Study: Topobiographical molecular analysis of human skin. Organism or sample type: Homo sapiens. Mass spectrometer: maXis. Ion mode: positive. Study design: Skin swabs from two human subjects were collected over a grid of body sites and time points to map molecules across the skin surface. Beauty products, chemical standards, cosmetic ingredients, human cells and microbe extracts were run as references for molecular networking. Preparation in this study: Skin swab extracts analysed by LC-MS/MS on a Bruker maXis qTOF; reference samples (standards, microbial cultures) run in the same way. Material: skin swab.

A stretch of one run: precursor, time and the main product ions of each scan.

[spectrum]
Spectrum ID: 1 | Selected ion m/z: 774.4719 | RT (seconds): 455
659.469 ... 1199
672.516 ... 564
673.526 ... 462
677.481 ... 9999
678.481 ... 3823
679.487 ... 948
680.489 ... 212
691.365 ... 776
692.372 ... 212
693.368 ... 227

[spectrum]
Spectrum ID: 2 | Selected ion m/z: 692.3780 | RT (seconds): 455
133.083 ... 1352
221.134 ... 1206
239.082 ... 2264
567.375 ... 1352
571.417 ... 9999
572.420 ... 4528
611.482 ... 5321
612.488 ... 1852
689.993 ... 1294
692.369 ... 9497

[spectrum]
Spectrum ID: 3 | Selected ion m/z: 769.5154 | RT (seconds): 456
105.030 ... 607
155.097 ... 728
207.054 ... 777
655.493 ... 728
672.526 ... 9999
672.617 ... 679
673.529 ... 5073
674.539 ... 2160
677.478 ... 7841
678.493 ... 679

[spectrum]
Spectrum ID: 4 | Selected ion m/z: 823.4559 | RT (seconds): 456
703.497 ... 1684
704.501 ... 735
705.500 ... 373
721.505 ... 735
722.510 ... 1684
723.517 ... 1599
724.527 ... 480
735.388 ... 565
736.398 ... 480
823.446 ... 9999

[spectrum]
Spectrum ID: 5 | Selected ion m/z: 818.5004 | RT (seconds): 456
693.453 ... 299
703.497 ... 435
716.561 ... 281
717.555 ... 417
718.550 ... 335
719.555 ... 236
721.508 ... 9999
721.628 ... 272
722.507 ... 2956
723.512 ... 1622

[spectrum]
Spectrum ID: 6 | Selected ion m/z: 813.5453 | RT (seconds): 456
117.088 ... 792
133.088 ... 738
221.132 ... 683
270.700 ... 710
716.552 ... 8388
717.554 ... 9506
718.558 ... 2486
721.506 ... 9999
722.506 ... 1503
801.490 ... 683

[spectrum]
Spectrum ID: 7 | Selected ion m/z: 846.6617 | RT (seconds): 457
115.110 ... 713
173.152 ... 1958
231.194 ... 1229
232.197 ... 531
289.233 ... 637
721.504 ... 1427
765.526 ... 1153
767.535 ... 637
829.626 ... 880
846.649 ... 9999

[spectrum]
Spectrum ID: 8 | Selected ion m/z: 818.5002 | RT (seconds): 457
441.222 ... 385
703.490 ... 420
716.550 ... 420
717.544 ... 591
718.556 ... 385
719.545 ... 274
721.507 ... 9999
722.511 ... 4101
723.510 ... 1618
724.525 ... 359

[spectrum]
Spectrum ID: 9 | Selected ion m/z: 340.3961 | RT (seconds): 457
105.032 ... 273
109.099 ... 273
163.075 ... 925
163.096 ... 300
167.140 ... 247
233.225 ... 247
295.200 ... 234
306.220 ... 286
338.109 ... 1237
340.392 ... 9999

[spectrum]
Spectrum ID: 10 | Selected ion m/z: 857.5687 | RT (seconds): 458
142.936 ... 662
441.222 ... 2968
442.213 ... 548
760.576 ... 9999
761.578 ... 2230
762.586 ... 1247
765.528 ... 5292
766.536 ... 1020
853.608 ... 983
854.619 ... 794

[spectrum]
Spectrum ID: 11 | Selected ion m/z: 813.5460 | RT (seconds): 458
309.282 ... 612
339.279 ... 649
397.263 ... 687
419.242 ... 575
485.252 ... 1001
716.550 ... 9999
717.554 ... 2746
718.545 ... 1020
719.549 ... 649
721.506 ... 6342

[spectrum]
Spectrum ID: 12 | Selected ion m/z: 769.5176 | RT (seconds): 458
125.052 ... 906
133.081 ... 687
441.230 ... 1094
485.255 ... 687
650.426 ... 719
672.523 ... 8686
673.522 ... 4282
674.538 ... 1156
677.480 ... 9999
678.502 ... 906

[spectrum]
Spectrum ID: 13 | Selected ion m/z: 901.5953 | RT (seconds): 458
231.210 ... 825
440.978 ... 792
441.225 ... 2773
485.250 ... 3464
486.263 ... 1387
804.605 ... 9999
805.607 ... 4719
806.619 ... 1319
809.563 ... 6533
810.547 ... 1749

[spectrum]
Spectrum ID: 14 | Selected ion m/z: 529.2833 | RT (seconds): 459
127.149 ... 962
142.939 ... 920
155.109 ... 920
239.126 ... 1088
285.721 ... 920
406.392 ... 1255
485.249 ... 4057
486.253 ... 3178
487.266 ... 1130
529.277 ... 9999

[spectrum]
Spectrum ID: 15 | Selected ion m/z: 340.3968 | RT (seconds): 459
105.032 ... 705
151.151 ... 306
163.075 ... 1518
177.095 ... 346
197.095 ... 293
240.233 ... 306
257.246 ... 399
297.316 ... 319
338.101 ... 1039
340.394 ... 9999

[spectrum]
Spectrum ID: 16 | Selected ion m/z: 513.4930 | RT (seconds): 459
151.147 ... 1407
177.090 ... 1913
183.098 ... 1372
239.236 ... 9999
240.237 ... 2671
257.246 ... 5414
259.254 ... 1407
275.258 ... 2418
398.271 ... 1335
511.343 ... 1516

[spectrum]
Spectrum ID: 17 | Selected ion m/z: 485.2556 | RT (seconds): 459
151.097 ... 222
214.116 ... 260
244.862 ... 222
381.294 ... 395
428.797 ... 270
441.217 ... 550
442.231 ... 328
482.366 ... 328
483.362 ... 280
485.252 ... 9999

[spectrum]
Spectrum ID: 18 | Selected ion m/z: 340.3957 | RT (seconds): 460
109.871 ... 417
163.075 ... 1146
185.127 ... 327
283.183 ... 312
301.210 ... 342
313.199 ... 283
338.102 ... 893
340.392 ... 9999

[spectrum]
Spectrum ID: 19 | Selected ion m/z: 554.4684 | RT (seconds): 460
133.085 ... 1701
141.112 ... 1784
265.165 ... 1411
301.208 ... 1286
327.198 ... 2116
343.321 ... 1618
471.357 ... 1535
537.436 ... 9999
538.441 ... 1867
554.461 ... 6513

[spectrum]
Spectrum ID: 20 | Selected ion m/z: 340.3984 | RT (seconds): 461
105.034 ... 5137
129.059 ... 3331
163.073 ... 3888
221.176 ... 2777
256.298 ... 2638
261.213 ... 2777
268.989 ... 3331
296.901 ... 3331
312.187 ... 2777
338.104 ... 9999

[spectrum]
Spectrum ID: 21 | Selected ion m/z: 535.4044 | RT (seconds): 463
169.198 ... 703
262.130 ... 765
331.163 ... 703
341.102 ... 703
365.133 ... 1101
526.886 ... 3059
527.384 ... 1682
527.898 ... 734
529.357 ... 1467
535.398 ... 9999

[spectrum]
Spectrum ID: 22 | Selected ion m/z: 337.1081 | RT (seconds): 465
107.072 ... 359
129.059 ... 359
151.073 ... 359
195.063 ... 467
250.906 ... 395
270.105 ... 431
319.260 ... 377
335.182 ... 251
337.104 ... 9999

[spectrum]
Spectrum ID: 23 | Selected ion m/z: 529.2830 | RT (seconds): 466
135.063 ... 359
142.938 ... 897
272.273 ... 392
381.302 ... 408
397.270 ... 604
425.329 ... 489
450.410 ... 359
475.050 ... 375
526.383 ... 587
529.275 ... 9999

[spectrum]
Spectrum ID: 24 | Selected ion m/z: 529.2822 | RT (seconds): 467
142.938 ... 303
192.147 ... 186
199.121 ... 171
301.213 ... 241
331.226 ... 186
395.311 ... 194
405.295 ... 249
405.342 ... 249
526.339 ... 233
529.276 ... 9999

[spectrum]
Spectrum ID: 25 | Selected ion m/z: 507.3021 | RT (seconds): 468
91.054 ... 1025
161.128 ... 942
301.217 ... 1025
315.156 ... 984
427.337 ... 9999
428.344 ... 2336
429.337 ... 1763
447.797 ... 1271
464.167 ... 1025
465.373 ... 1229

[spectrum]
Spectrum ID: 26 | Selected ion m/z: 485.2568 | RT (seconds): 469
111.119 ... 275
121.063 ... 254
195.121 ... 402
326.824 ... 222
385.315 ... 233
406.385 ... 275
437.383 ... 243
482.362 ... 413
483.382 ... 677
485.251 ... 9999

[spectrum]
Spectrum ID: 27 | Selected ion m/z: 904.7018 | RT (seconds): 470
157.119 ... 751
174.149 ... 552
231.195 ... 706
289.237 ... 1236
485.251 ... 1016
501.245 ... 530
529.271 ... 530
697.528 ... 530
887.668 ... 773
904.691 ... 9999

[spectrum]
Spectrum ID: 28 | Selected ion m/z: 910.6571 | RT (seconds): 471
117.088 ... 641
151.096 ... 684
361.332 ... 662
378.349 ... 619
383.314 ... 1132
458.315 ... 962
485.247 ... 1282
906.709 ... 2350
907.701 ... 919
910.650 ... 9999

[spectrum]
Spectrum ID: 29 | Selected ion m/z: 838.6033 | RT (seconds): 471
338.976 ... 2649
340.152 ... 2769
368.651 ... 3251
377.209 ... 3130
463.274 ... 3492
485.249 ... 9999
497.359 ... 3853
508.316 ... 2769
834.630 ... 2890
835.640 ... 3371

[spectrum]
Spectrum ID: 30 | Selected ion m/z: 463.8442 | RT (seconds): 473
115.110 ... 1221
173.151 ... 1343
214.155 ... 950
272.195 ... 1153
383.311 ... 9999
384.314 ... 2387
452.852 ... 1004
455.325 ... 3447
455.828 ... 2442
463.838 ... 2768

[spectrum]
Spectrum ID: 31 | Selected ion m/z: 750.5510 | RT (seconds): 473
100.086 ... 536
133.085 ... 699
192.086 ... 536
269.720 ... 559
416.771 ... 583
453.258 ... 629
730.546 ... 536
746.584 ... 1631
747.588 ... 932
750.541 ... 9999

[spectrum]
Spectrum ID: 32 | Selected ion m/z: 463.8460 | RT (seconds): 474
115.109 ... 4336
173.151 ... 6528
185.131 ... 2219
214.153 ... 3061
231.194 ... 2448
383.311 ... 9770
384.315 ... 3698
452.851 ... 3623
455.328 ... 9999
455.828 ... 5561

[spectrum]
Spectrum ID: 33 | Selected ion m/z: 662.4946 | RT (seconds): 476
145.123 ... 1468
217.181 ... 452
289.233 ... 790
387.148 ... 326
641.511 ... 464
642.513 ... 665
658.536 ... 640
659.535 ... 941
660.535 ... 376
662.489 ... 9999

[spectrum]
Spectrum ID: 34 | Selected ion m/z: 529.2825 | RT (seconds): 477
122.111 ... 174
133.084 ... 227
142.938 ... 501
239.147 ... 281
311.295 ... 180
405.359 ... 314
406.355 ... 207
450.413 ... 1644
451.421 ... 368
529.277 ... 9999

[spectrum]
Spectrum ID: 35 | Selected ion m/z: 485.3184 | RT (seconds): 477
133.086 ... 2125
134.090 ... 975
177.110 ... 975
195.122 ... 5019
299.288 ... 1011
401.745 ... 940
405.356 ... 9999
406.359 ... 4494
407.358 ... 906
483.357 ... 1115

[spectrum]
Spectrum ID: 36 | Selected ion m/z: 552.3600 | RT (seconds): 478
133.085 ... 1836
177.111 ... 981
227.201 ... 1044
311.296 ... 981
327.198 ... 1012
427.335 ... 9999
428.344 ... 3132
429.349 ... 1139
471.365 ... 2025
507.298 ... 3386

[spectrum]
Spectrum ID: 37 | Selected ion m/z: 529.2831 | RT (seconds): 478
142.937 ... 484
239.146 ... 512
295.149 ... 274
312.184 ... 238
327.220 ... 320
405.358 ... 311
449.386 ... 274
450.413 ... 1929
451.413 ... 630
529.277 ... 9999

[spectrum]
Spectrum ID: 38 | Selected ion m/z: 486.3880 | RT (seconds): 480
109.060 ... 642
127.148 ... 568
195.125 ... 1531
196.126 ... 914
275.094 ... 543
405.354 ... 4592
406.359 ... 1136
441.249 ... 543
483.384 ... 593
486.383 ... 9999

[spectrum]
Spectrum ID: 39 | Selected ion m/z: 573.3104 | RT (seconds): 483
104.988 ... 520
141.116 ... 588
142.938 ... 882
181.895 ... 498
317.230 ... 498
469.359 ... 1063
494.441 ... 3325
495.447 ... 1742
571.445 ... 498
573.302 ... 9999

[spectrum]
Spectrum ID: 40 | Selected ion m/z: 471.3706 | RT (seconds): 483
101.121 ... 576
123.086 ... 666
173.147 ... 1243
175.130 ... 2303
193.088 ... 697
233.146 ... 576
267.176 ... 606
375.324 ... 697
468.775 ... 697
471.365 ... 9999

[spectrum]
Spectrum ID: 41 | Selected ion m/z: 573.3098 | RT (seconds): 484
142.937 ... 949
453.356 ... 598
469.353 ... 438
493.354 ... 409
494.354 ... 453
494.442 ... 2949
495.440 ... 1562
496.445 ... 482
564.620 ... 394
573.303 ... 9999

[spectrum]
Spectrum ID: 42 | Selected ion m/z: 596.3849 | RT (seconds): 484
112.091 ... 560
133.088 ... 636
286.276 ... 611
436.772 ... 585
471.364 ... 9999
472.370 ... 2112
515.391 ... 3105
516.396 ... 1272
577.464 ... 1018
594.492 ... 1069

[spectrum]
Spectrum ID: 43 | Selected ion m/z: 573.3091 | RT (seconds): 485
151.040 ... 534
177.111 ... 580
194.059 ... 534
233.125 ... 534
283.170 ... 603
381.291 ... 534
469.353 ... 882
494.442 ... 3108
495.445 ... 812
573.303 ... 9999

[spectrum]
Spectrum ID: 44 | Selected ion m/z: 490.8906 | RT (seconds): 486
115.110 ... 2352
173.152 ... 5620
214.155 ... 1723
231.193 ... 1849
481.873 ... 9999
482.370 ... 4956
482.872 ... 2208
484.347 ... 7416
484.851 ... 3286
490.885 ... 2387

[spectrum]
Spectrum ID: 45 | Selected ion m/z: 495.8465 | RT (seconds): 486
173.153 ... 2721
214.154 ... 3046
301.221 ... 2041
484.347 ... 7069
484.852 ... 5620
485.350 ... 2780
492.858 ... 9999
493.361 ... 5856
493.863 ... 2573
495.840 ... 8961

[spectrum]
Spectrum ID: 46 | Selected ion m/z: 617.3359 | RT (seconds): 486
142.939 ... 1222
239.095 ... 1442
265.103 ... 878
493.404 ... 1254
494.443 ... 1411
497.377 ... 972
513.381 ... 1317
538.472 ... 2915
575.462 ... 878
617.329 ... 9999

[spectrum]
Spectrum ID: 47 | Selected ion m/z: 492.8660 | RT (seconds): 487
115.110 ... 2326
173.153 ... 2469
214.153 ... 1798
243.174 ... 2278
481.868 ... 6498
482.371 ... 3200
484.350 ... 4880
484.849 ... 2697
485.352 ... 1703
492.860 ... 9999

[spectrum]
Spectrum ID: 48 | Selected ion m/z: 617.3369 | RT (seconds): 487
221.137 ... 316
239.090 ... 599
265.097 ... 339
494.430 ... 362
497.381 ... 1197
498.379 ... 429
537.370 ... 441
538.464 ... 1797
539.465 ... 712
617.330 ... 9999

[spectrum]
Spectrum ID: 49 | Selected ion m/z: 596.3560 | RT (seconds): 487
101.061 ... 406
173.062 ... 375
194.951 ... 406
471.360 ... 422
472.371 ... 1016
515.391 ... 9999
515.617 ... 391
515.908 ... 359
516.393 ... 4751
517.395 ... 781

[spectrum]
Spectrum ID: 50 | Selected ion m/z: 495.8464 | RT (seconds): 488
243.172 ... 5127
272.192 ... 3671
449.377 ... 5191
484.346 ... 6710
484.850 ... 7914
485.351 ... 4367
492.862 ... 8668
493.364 ... 7847
493.863 ... 4683
495.840 ... 9999

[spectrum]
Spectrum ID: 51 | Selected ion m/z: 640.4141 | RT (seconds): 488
415.255 ... 597
515.390 ... 9999
516.394 ... 3672
517.400 ... 1313
559.416 ... 5165
560.415 ... 1910
585.921 ... 716
595.444 ... 657
597.915 ... 687
635.684 ... 657

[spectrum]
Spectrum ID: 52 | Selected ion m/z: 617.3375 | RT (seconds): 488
142.937 ... 334
195.060 ... 238
239.085 ... 283
337.115 ... 238
407.094 ... 263
497.382 ... 565
498.388 ... 251
538.464 ... 1991
539.468 ... 597
617.329 ... 9999

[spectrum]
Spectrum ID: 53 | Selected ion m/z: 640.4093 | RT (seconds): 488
283.253 ... 731
391.879 ... 674
515.390 ... 8959
516.394 ... 5029
559.414 ... 9999
560.418 ... 3427
561.429 ... 1658
594.430 ... 1067
594.918 ... 1152
595.435 ... 787

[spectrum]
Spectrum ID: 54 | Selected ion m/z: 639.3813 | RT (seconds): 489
287.174 ... 517
515.392 ... 9999
516.389 ... 1999
517.396 ... 831
559.418 ... 6313
560.420 ... 2673
561.426 ... 674
594.438 ... 764
615.791 ... 562
622.495 ... 629

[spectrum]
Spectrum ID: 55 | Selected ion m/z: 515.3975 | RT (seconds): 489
159.122 ... 7577
177.090 ... 9999
194.122 ... 6366
212.099 ... 6366
213.163 ... 6366
236.971 ... 6366
259.235 ... 8486
343.158 ... 6366
393.219 ... 6668
513.378 ... 9396

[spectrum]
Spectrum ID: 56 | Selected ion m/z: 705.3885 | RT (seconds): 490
167.179 ... 662
365.135 ... 733
366.138 ... 1348
405.295 ... 709
585.430 ... 2505
601.426 ... 733
617.320 ... 709
694.987 ... 733
703.491 ... 733
705.381 ... 9999

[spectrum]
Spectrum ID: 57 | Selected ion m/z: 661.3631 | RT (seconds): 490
142.937 ... 342
195.061 ... 236
309.125 ... 224
541.406 ... 1068
542.406 ... 279
557.416 ... 241
581.457 ... 232
582.492 ... 456
583.499 ... 215
661.356 ... 9999

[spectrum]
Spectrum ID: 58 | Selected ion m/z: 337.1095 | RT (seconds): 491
257.241 ... 9999
335.180 ... 6838

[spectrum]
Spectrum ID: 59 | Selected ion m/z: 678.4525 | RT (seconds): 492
337.101 ... 2319
365.135 ... 1463
366.137 ... 742
581.460 ... 2300
582.490 ... 1178
598.486 ... 9999
599.494 ... 3820
600.492 ... 1350
603.441 ... 2680
673.494 ... 665

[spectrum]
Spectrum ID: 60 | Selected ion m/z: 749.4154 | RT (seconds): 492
239.088 ... 561
265.099 ... 561
541.396 ... 493
626.516 ... 969
629.459 ... 2636
630.454 ... 2092
648.465 ... 612
649.467 ... 527
661.362 ... 1157
749.407 ... 9999

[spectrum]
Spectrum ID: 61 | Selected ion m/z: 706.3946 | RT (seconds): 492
142.936 ... 1008
239.083 ... 1126
265.098 ... 948
365.134 ... 978
582.500 ... 919
585.434 ... 8359
586.436 ... 2549
587.438 ... 1200
626.523 ... 1556
706.386 ... 9999

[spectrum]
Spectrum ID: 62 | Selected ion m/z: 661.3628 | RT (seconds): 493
142.937 ... 489
221.133 ... 316
239.084 ... 381
541.405 ... 1748
542.408 ... 518
581.462 ... 712
582.489 ... 691
583.522 ... 309
651.463 ... 525
661.355 ... 9999

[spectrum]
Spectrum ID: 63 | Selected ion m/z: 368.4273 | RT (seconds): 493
119.087 ... 442
127.146 ... 423
165.090 ... 382
188.958 ... 463
245.226 ... 402
329.053 ... 442
336.761 ... 523
366.138 ... 2153
366.404 ... 644
368.422 ... 9999

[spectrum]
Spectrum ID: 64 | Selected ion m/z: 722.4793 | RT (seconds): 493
227.198 ... 830
598.484 ... 1446
603.443 ... 915
625.486 ... 1021
626.518 ... 4638
627.523 ... 2446
642.513 ... 9999
643.516 ... 3403
644.518 ... 1446
647.469 ... 2148

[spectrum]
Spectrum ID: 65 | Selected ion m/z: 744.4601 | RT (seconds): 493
287.144 ... 225
603.464 ... 284
619.413 ... 308
629.459 ... 917
643.506 ... 207
644.511 ... 284
647.470 ... 9999
648.473 ... 3545
649.478 ... 1153
663.443 ... 402

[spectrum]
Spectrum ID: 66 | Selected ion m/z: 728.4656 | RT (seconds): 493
603.443 ... 9999
604.447 ... 2639
605.453 ... 674
626.515 ... 440
627.516 ... 469
643.522 ... 616
647.473 ... 6259
648.474 ... 2199
649.470 ... 835
726.578 ... 469

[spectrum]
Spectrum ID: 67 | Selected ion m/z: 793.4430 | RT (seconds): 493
227.199 ... 981
449.336 ... 630
673.481 ... 3239
674.493 ... 718
691.491 ... 1086
692.497 ... 1961
693.504 ... 1435
705.387 ... 1243
706.400 ... 1086
793.435 ... 9999

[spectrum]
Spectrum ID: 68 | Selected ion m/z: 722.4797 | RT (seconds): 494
598.484 ... 321
603.441 ... 321
625.484 ... 928
626.516 ... 2346
627.519 ... 1072
628.533 ... 337
642.513 ... 9999
643.515 ... 4101
644.526 ... 911
647.467 ... 1704

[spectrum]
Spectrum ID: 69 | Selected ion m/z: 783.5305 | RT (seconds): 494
133.083 ... 359
259.078 ... 453
299.294 ... 344
376.225 ... 344
663.445 ... 484
686.539 ... 8310
687.542 ... 5390
688.540 ... 578
691.496 ... 9999
692.504 ... 469

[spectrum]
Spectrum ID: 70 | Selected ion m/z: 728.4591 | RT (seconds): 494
603.444 ... 9491
604.446 ... 3134
626.524 ... 735
627.520 ... 595
628.519 ... 595
644.525 ... 806
647.470 ... 9999
648.474 ... 4184
649.478 ... 1296
724.376 ... 718

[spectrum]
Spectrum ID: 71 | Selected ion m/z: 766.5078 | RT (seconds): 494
107.086 ... 1538
642.517 ... 4091
669.509 ... 1108
670.547 ... 7753
671.546 ... 3230
686.538 ... 9999
687.541 ... 4768
691.490 ... 2092
705.383 ... 1507
760.986 ... 1293

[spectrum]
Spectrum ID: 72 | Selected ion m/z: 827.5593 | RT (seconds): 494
131.081 ... 481
133.088 ... 481
372.782 ... 525
489.361 ... 547
730.566 ... 9999
731.572 ... 4399
732.578 ... 1947
735.520 ... 8402
736.529 ... 875
824.541 ... 897

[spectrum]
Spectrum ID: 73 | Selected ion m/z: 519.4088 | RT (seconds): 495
173.152 ... 3513
231.190 ... 1853
269.717 ... 1401
298.738 ... 926
472.816 ... 970
510.891 ... 9999
511.390 ... 3901
511.896 ... 2392
513.365 ... 2932
519.401 ... 3340

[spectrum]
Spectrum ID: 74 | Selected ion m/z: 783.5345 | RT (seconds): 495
125.074 ... 597
329.190 ... 571
497.393 ... 597
649.483 ... 649
681.148 ... 649
686.538 ... 9218
687.543 ... 4467
688.551 ... 727
691.497 ... 9999
692.508 ... 675

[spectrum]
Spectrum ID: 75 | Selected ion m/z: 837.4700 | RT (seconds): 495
283.112 ... 752
715.548 ... 400
717.509 ... 2488
718.519 ... 1335
735.518 ... 971
736.523 ... 1505
737.534 ... 558
749.409 ... 473
750.419 ... 461
837.461 ... 9999

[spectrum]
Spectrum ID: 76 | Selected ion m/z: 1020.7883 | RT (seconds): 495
115.109 ... 663
173.155 ... 769
231.188 ... 513
289.236 ... 483
347.288 ... 573
377.905 ... 407
405.318 ... 467
749.401 ... 724
1003.738 ... 724
1020.777 ... 9999

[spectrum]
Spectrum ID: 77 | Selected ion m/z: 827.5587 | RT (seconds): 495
109.066 ... 649
133.086 ... 1195
242.837 ... 623
337.097 ... 597
505.201 ... 701
730.563 ... 9999
730.667 ... 649
731.568 ... 4545
732.579 ... 1065
735.521 ... 7065

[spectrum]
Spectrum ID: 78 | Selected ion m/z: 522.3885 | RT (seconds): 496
115.110 ... 5972
173.153 ... 9532
510.891 ... 7719
511.392 ... 8719
511.893 ... 8252
513.368 ... 9472
513.870 ... 3033
519.402 ... 8906
519.909 ... 8532
522.383 ... 9999

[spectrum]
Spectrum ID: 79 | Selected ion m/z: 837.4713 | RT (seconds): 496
717.511 ... 3894
718.512 ... 1964
719.511 ... 792
735.522 ... 759
736.525 ... 1205
737.528 ... 1122
749.409 ... 743
757.569 ... 676
758.604 ... 495
837.464 ... 9999

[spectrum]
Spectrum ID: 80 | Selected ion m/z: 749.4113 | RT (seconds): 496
309.132 ... 350
405.288 ... 430
586.438 ... 330
629.460 ... 1618
630.458 ... 879
648.473 ... 470
649.467 ... 280
650.475 ... 280
670.515 ... 290
749.406 ... 9999

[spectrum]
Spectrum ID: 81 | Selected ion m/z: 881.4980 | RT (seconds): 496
311.935 ... 751
758.609 ... 1365
761.538 ... 2661
762.540 ... 1399
780.557 ... 4641
781.556 ... 3242
782.553 ... 1330
793.433 ... 922
794.416 ... 1194
881.490 ... 9999

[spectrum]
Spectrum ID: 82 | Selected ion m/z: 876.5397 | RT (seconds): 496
638.887 ... 638
761.534 ... 1755
776.601 ... 1091
779.545 ... 9999
780.553 ... 5346
781.549 ... 1437
782.535 ... 691
782.572 ... 958
793.428 ... 1994
794.450 ... 1304

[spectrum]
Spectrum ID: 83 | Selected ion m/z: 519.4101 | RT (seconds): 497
115.111 ... 2082
173.152 ... 3195
231.193 ... 1278
269.716 ... 1518
510.890 ... 9999
511.391 ... 6967
511.895 ... 1560
513.368 ... 4770
513.866 ... 2467
519.405 ... 5971

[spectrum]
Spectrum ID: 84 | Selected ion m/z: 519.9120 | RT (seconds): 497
115.111 ... 2256
173.153 ... 3693
231.194 ... 1421
269.716 ... 1865
510.890 ... 9999
511.392 ... 5746
511.892 ... 3144
513.367 ... 4057
513.870 ... 2549
519.906 ... 3144

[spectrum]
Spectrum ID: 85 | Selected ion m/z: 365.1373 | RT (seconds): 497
107.035 ... 277
109.857 ... 332
135.104 ... 304
226.946 ... 332
243.107 ... 304
321.209 ... 277
348.263 ... 359
365.134 ... 9999

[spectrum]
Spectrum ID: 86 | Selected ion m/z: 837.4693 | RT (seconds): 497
210.071 ... 525
239.089 ... 591
272.890 ... 547
716.249 ... 613
717.507 ... 2297
718.513 ... 1006
737.534 ... 897
749.401 ... 809
758.552 ... 547
837.459 ... 9999

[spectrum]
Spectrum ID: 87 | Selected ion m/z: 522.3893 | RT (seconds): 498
115.111 ... 2950
173.152 ... 4168
510.892 ... 5593
511.395 ... 5139
511.896 ... 2411
513.371 ... 4828
513.871 ... 3787
519.405 ... 3317
519.905 ... 4790
522.384 ... 9999

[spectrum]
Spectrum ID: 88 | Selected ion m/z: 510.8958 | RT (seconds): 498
115.111 ... 3225
173.152 ... 9999
214.154 ... 3430
231.197 ... 3547
233.172 ... 3813
289.237 ... 2756
328.259 ... 2287
347.277 ... 2492
405.326 ... 2229
510.891 ... 6742

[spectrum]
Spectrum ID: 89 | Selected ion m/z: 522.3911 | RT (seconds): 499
115.111 ... 3804
173.153 ... 5545
214.154 ... 2745
510.892 ... 5954
511.394 ... 8890
513.368 ... 6427
513.870 ... 3936
519.405 ... 4157
519.906 ... 4178
522.385 ... 9999

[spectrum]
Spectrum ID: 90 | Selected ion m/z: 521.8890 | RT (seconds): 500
115.110 ... 1609
173.152 ... 6948
243.176 ... 2047
510.891 ... 6601
511.392 ... 3584
513.369 ... 3984
513.869 ... 3840
519.402 ... 5463
519.908 ... 3947
521.882 ... 9999

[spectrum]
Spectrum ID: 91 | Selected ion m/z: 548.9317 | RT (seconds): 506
117.090 ... 2217
185.135 ... 2020
270.219 ... 2020
298.739 ... 2118
301.222 ... 2069
539.912 ... 9999
540.417 ... 4040
540.913 ... 2561
542.385 ... 2315
548.925 ... 4580

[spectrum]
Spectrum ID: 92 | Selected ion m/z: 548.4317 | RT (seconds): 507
115.110 ... 1236
117.091 ... 1285
173.153 ... 2159
231.193 ... 1111
539.912 ... 8925
540.415 ... 5331
540.915 ... 2209
542.392 ... 2285
542.889 ... 1672
548.426 ... 9999

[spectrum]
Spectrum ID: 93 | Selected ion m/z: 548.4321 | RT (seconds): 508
115.111 ... 1116
173.153 ... 2270
231.195 ... 820
298.738 ... 777
539.912 ... 6591
540.413 ... 4611
540.915 ... 1554
542.388 ... 1477
542.891 ... 1477
548.424 ... 9999

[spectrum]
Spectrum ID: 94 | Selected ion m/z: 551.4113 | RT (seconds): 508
173.152 ... 4621
539.915 ... 5754
540.414 ... 6495
540.913 ... 4263
542.388 ... 4377
542.891 ... 3276
548.426 ... 6422
548.927 ... 8211
549.427 ... 4608
551.405 ... 9999

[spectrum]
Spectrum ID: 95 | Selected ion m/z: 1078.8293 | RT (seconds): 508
115.108 ... 426
173.153 ... 460
231.192 ... 415
271.047 ... 235
275.210 ... 280
349.247 ... 235
357.059 ... 247
600.729 ... 235
715.527 ... 247
1078.817 ... 9999

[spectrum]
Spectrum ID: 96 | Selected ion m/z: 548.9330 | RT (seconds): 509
117.090 ... 1761
173.152 ... 3291
231.195 ... 1882
298.739 ... 1416
539.913 ... 9999
540.412 ... 6257
540.915 ... 2155
542.389 ... 2771
542.891 ... 1440
548.929 ... 7988

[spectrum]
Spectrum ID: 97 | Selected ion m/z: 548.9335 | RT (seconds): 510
115.111 ... 3282
173.152 ... 4145
231.194 ... 1763
272.196 ... 1432
539.913 ... 9999
540.414 ... 6800
540.914 ... 2011
542.391 ... 3838
542.890 ... 1977
548.927 ... 8669

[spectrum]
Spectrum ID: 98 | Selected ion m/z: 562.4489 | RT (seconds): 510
105.069 ... 3527
117.086 ... 3527
173.153 ... 3968
241.198 ... 3527
396.268 ... 4115
539.910 ... 3527
554.438 ... 9999
558.893 ... 4263
559.888 ... 8083
560.385 ... 5146

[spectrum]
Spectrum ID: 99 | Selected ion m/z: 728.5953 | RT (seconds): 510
197.109 ... 853
222.141 ... 969
337.100 ... 2054
365.145 ... 892
497.358 ... 853
680.458 ... 1008
711.562 ... 1821
712.556 ... 1395
713.561 ... 1008
728.587 ... 9999

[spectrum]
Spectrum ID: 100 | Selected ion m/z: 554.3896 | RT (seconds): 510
173.153 ... 1057
214.153 ... 1384
542.394 ... 1332
542.894 ... 2585
543.394 ... 2467
550.903 ... 8117
551.406 ... 9999
551.905 ... 6069
552.401 ... 2362
554.387 ... 5077

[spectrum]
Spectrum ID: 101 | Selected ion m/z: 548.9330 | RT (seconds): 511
115.110 ... 1902
117.090 ... 1444
173.153 ... 3855
231.195 ... 1334
539.913 ... 9999
540.413 ... 6323
540.915 ... 1986
542.390 ... 2824
542.892 ... 2237
548.927 ... 6845

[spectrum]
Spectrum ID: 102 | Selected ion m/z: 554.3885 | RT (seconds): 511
173.155 ... 2080
243.175 ... 1340
542.391 ... 2017
542.887 ... 2349
543.395 ... 1703
550.901 ... 5691
551.406 ... 9999
551.907 ... 6527
552.407 ... 2537
554.388 ... 6023

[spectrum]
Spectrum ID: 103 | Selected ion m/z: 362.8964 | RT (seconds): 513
105.031 ... 8681
117.088 ... 4716
129.989 ... 6791
163.073 ... 9999
164.079 ... 6982
165.075 ... 4150
226.945 ... 5849
243.098 ... 6225
344.168 ... 6415
347.240 ... 4150

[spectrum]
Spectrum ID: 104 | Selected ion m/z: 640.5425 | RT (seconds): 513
133.084 ... 994
177.113 ... 1443
341.333 ... 1122
371.225 ... 2147
385.366 ... 1218
499.262 ... 2019
623.509 ... 4357
624.515 ... 2435
625.504 ... 1089
640.533 ... 9999

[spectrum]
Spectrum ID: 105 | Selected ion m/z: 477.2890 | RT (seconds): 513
105.071 ... 1004
136.976 ... 1088
137.004 ... 920
151.097 ... 879
193.085 ... 879
235.050 ... 920
365.095 ... 879
397.328 ... 9999
398.032 ... 920
398.334 ... 3598

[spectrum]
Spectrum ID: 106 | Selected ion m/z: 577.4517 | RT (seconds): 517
173.157 ... 1517
233.171 ... 934
289.227 ... 1050
298.738 ... 934
327.760 ... 934
568.931 ... 3230
569.236 ... 934
569.439 ... 3657
569.930 ... 1245
577.447 ... 9999

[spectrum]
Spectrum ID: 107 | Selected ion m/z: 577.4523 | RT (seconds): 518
173.151 ... 1726
214.153 ... 687
251.190 ... 655
328.257 ... 719
568.933 ... 5114
569.434 ... 2892
569.935 ... 1470
570.434 ... 943
571.410 ... 1597
577.447 ... 9999

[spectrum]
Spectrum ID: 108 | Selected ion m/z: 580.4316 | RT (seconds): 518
173.152 ... 3633
231.194 ... 2604
568.931 ... 5368
569.432 ... 6686
569.939 ... 2861
571.413 ... 1801
577.445 ... 7621
577.947 ... 9999
578.452 ... 4242
580.425 ... 6171

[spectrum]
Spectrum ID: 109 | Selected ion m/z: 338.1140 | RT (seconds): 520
127.113 ... 9539
177.085 ... 9088
213.221 ... 9088
231.210 ... 9999

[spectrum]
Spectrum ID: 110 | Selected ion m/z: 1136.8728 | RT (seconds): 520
115.109 ... 968
121.028 ... 591
173.154 ... 511
231.195 ... 1290
251.029 ... 511
315.841 ... 538
417.933 ... 565
543.302 ... 565
1116.599 ... 591
1136.861 ... 9999

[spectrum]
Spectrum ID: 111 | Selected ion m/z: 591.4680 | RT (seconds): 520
117.090 ... 729
173.157 ... 729
405.322 ... 729
579.897 ... 729
582.951 ... 2279
583.951 ... 729
587.914 ... 1307
587.971 ... 760
588.918 ... 1125
591.461 ... 9999

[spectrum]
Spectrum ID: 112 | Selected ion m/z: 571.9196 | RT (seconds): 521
115.111 ... 4162
173.153 ... 9794
214.154 ... 3469
269.719 ... 4162
272.196 ... 3061
289.237 ... 3305
298.737 ... 3388
568.934 ... 9999
569.440 ... 5917
569.937 ... 4653

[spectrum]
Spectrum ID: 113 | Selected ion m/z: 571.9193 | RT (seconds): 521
115.110 ... 5751
173.151 ... 9999
231.196 ... 3193
233.172 ... 5683
269.718 ... 4245
272.199 ... 3017
568.934 ... 7685
569.434 ... 9228
569.938 ... 4069
571.911 ... 3650

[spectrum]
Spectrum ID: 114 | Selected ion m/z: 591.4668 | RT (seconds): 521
115.113 ... 942
280.181 ... 748
337.113 ... 1246
371.233 ... 693
464.430 ... 886
568.934 ... 1108
582.949 ... 2383
587.906 ... 776
588.412 ... 1329
591.463 ... 9999

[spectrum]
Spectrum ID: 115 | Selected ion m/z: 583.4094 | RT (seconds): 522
173.152 ... 2405
214.152 ... 1202
243.175 ... 1809
571.410 ... 1500
571.914 ... 1677
579.925 ... 7889
580.427 ... 9999
580.927 ... 8967
581.432 ... 3795
583.405 ... 4635

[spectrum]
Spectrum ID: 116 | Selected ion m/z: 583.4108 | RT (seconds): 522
173.151 ... 1979
214.154 ... 1549
571.410 ... 1098
571.911 ... 1867
572.411 ... 2123
579.926 ... 6893
580.425 ... 9999
580.928 ... 9416
581.429 ... 3907
583.406 ... 5477

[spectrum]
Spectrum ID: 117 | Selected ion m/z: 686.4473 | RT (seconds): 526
111.079 ... 1727
117.114 ... 2182
293.881 ... 1817
324.997 ... 1817
328.069 ... 1727
385.217 ... 1909
393.345 ... 1727
429.357 ... 1727
547.476 ... 1909
686.439 ... 9999

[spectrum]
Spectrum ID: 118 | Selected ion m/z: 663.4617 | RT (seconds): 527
251.045 ... 2357
327.076 ... 7392
383.138 ... 8727
439.199 ... 5799
440.210 ... 2102
495.266 ... 2549
551.325 ... 2102
607.388 ... 9999
608.396 ... 5031
661.434 ... 2102
